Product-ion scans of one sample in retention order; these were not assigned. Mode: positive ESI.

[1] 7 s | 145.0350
-----
MZ: 122.019 i: 100
MZ: 121.966 i: 17
MZ: 84.960 i: 12
MZ: 97.007 i: 6
MZ: 104.009 i: 3
MZ: 118.967 i: 3
MZ: 62.929 i: 3
-----

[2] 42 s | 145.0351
-----
MZ: 122.019 i: 100
MZ: 121.966 i: 15
MZ: 84.960 i: 11
MZ: 85.028 i: 7
MZ: 97.007 i: 6
MZ: 86.096 i: 4
MZ: 104.009 i: 4
MZ: 100.112 i: 3
MZ: 72.081 i: 3
-----

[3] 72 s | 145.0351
-----
MZ: 122.019 i: 100
MZ: 121.966 i: 14
MZ: 84.960 i: 12
MZ: 97.008 i: 5
MZ: 104.008 i: 4
-----

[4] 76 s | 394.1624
-----
MZ: 104.107 i: 100
MZ: 184.073 i: 93
MZ: 86.096 i: 21
MZ: 394.164 i: 10
MZ: 60.081 i: 7
-----

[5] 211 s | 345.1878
-----
MZ: 345.190 i: 100
MZ: 273.167 i: 62
MZ: 232.929 i: 13
MZ: 290.767 i: 8
MZ: 250.938 i: 8
MZ: 104.107 i: 7
MZ: 310.078 i: 7
MZ: 181.983 i: 7
MZ: 189.947 i: 6
MZ: 71.905 i: 5
-----

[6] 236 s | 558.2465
-----
MZ: 185.098 i: 100
MZ: 199.113 i: 67
MZ: 212.121 i: 51
MZ: 166.134 i: 26
MZ: 308.232 i: 22
MZ: 514.332 i: 18
MZ: 282.200 i: 15
MZ: 60.081 i: 8
MZ: 198.106 i: 7
MZ: 341.212 i: 6
-----

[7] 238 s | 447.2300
-----
MZ: 229.088 i: 100
MZ: 185.098 i: 82
MZ: 230.095 i: 20
MZ: 184.074 i: 16
MZ: 252.106 i: 16
-----

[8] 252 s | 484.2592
-----
MZ: 191.996 i: 100
MZ: 251.069 i: 75
MZ: 192.056 i: 27
MZ: 148.006 i: 25
MZ: 341.129 i: 14
MZ: 428.197 i: 10
MZ: 207.080 i: 6
MZ: 252.075 i: 6
MZ: 325.134 i: 5
MZ: 164.001 i: 5
-----

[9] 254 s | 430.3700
-----
MZ: 430.367 i: 100
MZ: 260.201 i: 2
MZ: 174.065 i: 2
MZ: 116.059 i: 2
MZ: 224.800 i: 2
MZ: 173.220 i: 1
-----

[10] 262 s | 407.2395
-----
MZ: 407.243 i: 100
MZ: 184.073 i: 21
MZ: 104.107 i: 10
MZ: 274.830 i: 5
MZ: 95.085 i: 4
-----

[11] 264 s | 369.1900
-----
MZ: 369.193 i: 100
MZ: 269.105 i: 47
MZ: 351.182 i: 37
MZ: 229.075 i: 32
MZ: 333.173 i: 31
MZ: 251.095 i: 13
MZ: 247.086 i: 11
MZ: 241.110 i: 7
MZ: 213.078 i: 5
MZ: 259.121 i: 4
-----

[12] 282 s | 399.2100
-----
MZ: 399.213 i: 100
MZ: 381.203 i: 11
MZ: 329.674 i: 3
MZ: 113.944 i: 2
-----

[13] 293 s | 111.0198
-----
MZ: 88.004 i: 100
MZ: 97.009 i: 51
MZ: 87.004 i: 34
MZ: 70.942 i: 22
MZ: 89.002 i: 21
MZ: 98.007 i: 11
MZ: 70.958 i: 8
MZ: 88.952 i: 7
MZ: 77.999 i: 5
MZ: 78.999 i: 4
-----

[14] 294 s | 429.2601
-----
MZ: 84.892 i: 100
MZ: 168.033 i: 97
MZ: 66.936 i: 94
-----

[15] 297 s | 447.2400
-----
MZ: 447.237 i: 100
MZ: 411.219 i: 11
MZ: 429.231 i: 9
MZ: 278.308 i: 6
MZ: 95.074 i: 5
MZ: 79.911 i: 5
MZ: 81.074 i: 5
-----

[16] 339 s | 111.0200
-----
MZ: 88.004 i: 100
MZ: 87.004 i: 51
MZ: 97.009 i: 43
MZ: 70.942 i: 24
MZ: 89.002 i: 20
MZ: 98.007 i: 10
MZ: 77.999 i: 8
MZ: 88.952 i: 8
MZ: 70.958 i: 5
MZ: 69.934 i: 3
-----

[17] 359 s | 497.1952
-----
MZ: 479.186 i: 100
MZ: 343.194 i: 81
MZ: 210.968 i: 33
MZ: 172.952 i: 31
MZ: 154.941 i: 27
MZ: 228.978 i: 27
MZ: 184.072 i: 21
MZ: 497.199 i: 21
MZ: 136.931 i: 14
MZ: 480.191 i: 10
-----

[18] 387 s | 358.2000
-----
MZ: 335.188 i: 100
MZ: 317.178 i: 55
MZ: 353.198 i: 11
MZ: 341.177 i: 9
MZ: 146.099 i: 6
MZ: 136.164 i: 5
MZ: 197.927 i: 5
MZ: 216.962 i: 5
-----

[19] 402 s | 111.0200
-----
MZ: 88.004 i: 100
MZ: 87.004 i: 61
MZ: 97.009 i: 44
MZ: 89.002 i: 27
MZ: 70.942 i: 15
MZ: 98.007 i: 8
MZ: 77.999 i: 8
MZ: 88.952 i: 6
MZ: 96.009 i: 5
MZ: 78.999 i: 3
-----

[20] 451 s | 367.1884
-----
MZ: 303.146 i: 100
MZ: 321.156 i: 69
MZ: 189.005 i: 67
MZ: 174.990 i: 61
MZ: 173.010 i: 61
MZ: 116.972 i: 42
MZ: 177.005 i: 39
MZ: 158.995 i: 28
MZ: 116.984 i: 26
MZ: 131.000 i: 23
-----

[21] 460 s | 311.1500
-----
MZ: 189.006 i: 100
MZ: 174.990 i: 57
MZ: 185.011 i: 45
MZ: 203.020 i: 42
MZ: 131.000 i: 27
MZ: 199.026 i: 26
MZ: 143.000 i: 24
MZ: 170.995 i: 17
MZ: 157.016 i: 15
MZ: 153.021 i: 9
-----

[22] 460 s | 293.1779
-----
MZ: 293.178 i: 100
MZ: 56.965 i: 30
MZ: 191.108 i: 5
MZ: 66.893 i: 4
MZ: 123.872 i: 4
MZ: 273.758 i: 4
MZ: 156.175 i: 4
MZ: 90.960 i: 4
MZ: 70.917 i: 4
MZ: 85.011 i: 4
-----

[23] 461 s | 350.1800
-----
MZ: 309.150 i: 100
MZ: 327.161 i: 78
MZ: 307.134 i: 53
MZ: 305.119 i: 10
MZ: 310.154 i: 8
MZ: 72.937 i: 8
MZ: 325.145 i: 7
MZ: 350.178 i: 6
MZ: 328.164 i: 6
MZ: 237.057 i: 3
-----

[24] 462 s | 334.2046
-----
MZ: 311.188 i: 100
MZ: 293.178 i: 43
MZ: 312.192 i: 11
MZ: 329.200 i: 8
MZ: 294.182 i: 5
MZ: 334.204 i: 3
MZ: 56.965 i: 3
-----

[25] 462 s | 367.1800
-----
MZ: 299.194 i: 100
MZ: 56.965 i: 47
MZ: 90.977 i: 13
MZ: 87.005 i: 10
MZ: 62.011 i: 9
-----

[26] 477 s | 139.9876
-----
MZ: 116.972 i: 100
MZ: 74.097 i: 21
MZ: 57.935 i: 15
MZ: 98.961 i: 9
MZ: 139.988 i: 4
MZ: 72.937 i: 3
-----

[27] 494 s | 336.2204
-----
MZ: 313.204 i: 100
MZ: 331.215 i: 35
MZ: 295.193 i: 24
MZ: 314.208 i: 5
MZ: 56.965 i: 4
MZ: 259.742 i: 4
MZ: 218.869 i: 3
MZ: 138.115 i: 3
MZ: 82.974 i: 3
MZ: 237.950 i: 2
-----

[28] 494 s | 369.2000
-----
MZ: 301.211 i: 100
MZ: 90.977 i: 13
MZ: 329.176 i: 7
MZ: 71.040 i: 5
-----

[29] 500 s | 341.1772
-----
MZ: 191.000 i: 100
MZ: 176.985 i: 56
MZ: 187.006 i: 47
MZ: 205.016 i: 43
MZ: 132.996 i: 26
MZ: 144.995 i: 25
MZ: 172.990 i: 21
MZ: 201.022 i: 21
MZ: 183.048 i: 17
MZ: 159.011 i: 16
-----

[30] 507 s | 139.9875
-----
MZ: 116.972 i: 100
MZ: 57.935 i: 18
MZ: 74.097 i: 13
MZ: 98.961 i: 9
MZ: 139.988 i: 5
MZ: 72.937 i: 2
-----

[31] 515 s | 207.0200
-----
MZ: 115.964 i: 100
MZ: 133.974 i: 23
MZ: 184.001 i: 11
MZ: 165.991 i: 9
MZ: 165.113 i: 6
MZ: 156.990 i: 6
MZ: 116.972 i: 4
MZ: 166.098 i: 3
-----

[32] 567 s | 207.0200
-----
MZ: 115.964 i: 100
MZ: 133.974 i: 26
MZ: 165.114 i: 12
MZ: 184.001 i: 6
MZ: 124.087 i: 4
MZ: 165.991 i: 4
MZ: 166.097 i: 3
MZ: 122.924 i: 3
-----

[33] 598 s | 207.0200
-----
MZ: 115.964 i: 100
MZ: 133.974 i: 28
MZ: 184.002 i: 14
MZ: 165.991 i: 8
MZ: 116.972 i: 5
MZ: 165.113 i: 3
MZ: 156.991 i: 2
-----

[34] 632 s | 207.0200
-----
MZ: 115.964 i: 100
MZ: 133.975 i: 29
MZ: 184.002 i: 14
MZ: 165.990 i: 6
MZ: 165.113 i: 3
MZ: 156.991 i: 3
MZ: 116.972 i: 3
MZ: 138.980 i: 2
-----

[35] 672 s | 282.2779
-----
MZ: 282.277 i: 100
MZ: 243.873 i: 7
MZ: 270.990 i: 6
-----

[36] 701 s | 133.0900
-----
MZ: 89.060 i: 100
MZ: 89.002 i: 77
MZ: 123.964 i: 76
MZ: 64.928 i: 62
MZ: 118.967 i: 10
MZ: 105.954 i: 7
MZ: 59.930 i: 7
MZ: 112.925 i: 6
MZ: 98.007 i: 6
MZ: 122.963 i: 6
-----

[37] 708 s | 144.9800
-----
MZ: 121.966 i: 100
MZ: 62.929 i: 18
MZ: 103.955 i: 17
MZ: 144.982 i: 3
-----

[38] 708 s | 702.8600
-----
MZ: 226.951 i: 100
MZ: 158.964 i: 60
MZ: 90.977 i: 53
MZ: 362.925 i: 13
MZ: 184.073 i: 8
MZ: 339.288 i: 7
MZ: 294.938 i: 5
MZ: 227.954 i: 2
MZ: 364.262 i: 2
-----

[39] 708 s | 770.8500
-----
MZ: 226.951 i: 100
MZ: 158.964 i: 50
MZ: 90.976 i: 47
MZ: 362.925 i: 12
MZ: 294.937 i: 3
MZ: 57.923 i: 3
-----

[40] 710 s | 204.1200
-----
MZ: 113.963 i: 100
MZ: 131.974 i: 34
MZ: 112.967 i: 14
MZ: 154.990 i: 9
MZ: 72.937 i: 7
MZ: 130.977 i: 4
MZ: 90.948 i: 2
-----

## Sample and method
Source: Mus musculus
MS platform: Q Exactive
Preparation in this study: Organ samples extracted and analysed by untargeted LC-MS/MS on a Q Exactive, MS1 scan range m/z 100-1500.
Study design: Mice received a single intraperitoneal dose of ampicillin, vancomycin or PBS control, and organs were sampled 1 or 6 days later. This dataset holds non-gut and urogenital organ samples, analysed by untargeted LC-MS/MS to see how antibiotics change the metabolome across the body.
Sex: female
Project: ABX 3D Mouse Plates 22-28
